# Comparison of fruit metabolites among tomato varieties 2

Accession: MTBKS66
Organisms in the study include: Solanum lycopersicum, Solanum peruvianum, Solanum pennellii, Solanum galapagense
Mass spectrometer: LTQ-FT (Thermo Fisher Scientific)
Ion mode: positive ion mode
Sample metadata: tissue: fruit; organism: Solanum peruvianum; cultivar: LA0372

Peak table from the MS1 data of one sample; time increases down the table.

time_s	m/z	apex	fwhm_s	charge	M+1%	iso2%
1544	142.097	5.2e4	15	-	-	-
1544	892.401	2.0e4	9	-	-	-
1544	284.126	1.5e4	13	-	-	-
1544	309.998	1.4e4	127	-	-	-
1544	810.880	1.1e4	38	-	-	-
1544	551.352	1.0e4	29	-	-	-
1546	567.249	3.2e4	7	-	-	-
1546	143.118	1.1e4	25	-	-	-
1546	470.357	8.9e3	19	-	-	-
1548	217.040	5.3e3	13	-	-	-
1549	381.035	2.1e4	10	-	-	-
1549	380.036	6.8e3	47	-	-	-
1551	523.253	5.2e4	7	-	-	-
1551	1104.081	1.4e4	9	-	-	-
1553	266.232	3.3e4	50	-	-	-
1555	469.346	7.4e3	37	-	-	-
1557	539.615	9.5e3	14	-	-	-
1561	359.749	1.2e4	20	-	-	-
1561	269.808	9.5e3	10	-	-	-
1561	236.114	8.7e3	52	-	-	-
1565	381.035	1.8e4	35	-	-	-
1565	308.000	1.3e4	41	-	-	-
1565	143.118	1.1e4	20	-	-	-
1565	546.278	6.3e3	14	-	-	-
1567	142.097	5.0e4	34	-	-	-
1567	195.088	1.1e4	121	-	-	-
1567	607.264	9.8e3	19	-	-	-
1567	378.045	5.2e3	31	-	-	-
1569	1101.657	7.7e3	27	-	-	-
1571	236.184	5.6e4	75	-	-	-
1571	224.186	1.7e4	40	-	-	-
1572	922.410	4.1e4	13	1	54	-
1572	612.207	7.9e3	29	-	-	-
1574	610.211	8.0e3	17	-	-	-
1574	235.176	7.2e3	24	-	-	-
1576	818.912	1.7e4	85	-	-	-
1576	810.379	1.2e4	30	-	-	-
1578	195.087	7.9e3	8	-	-	-
1580	239.212	1.4e4	128	-	-	-
1580	610.294	7.9e3	19	-	-	-
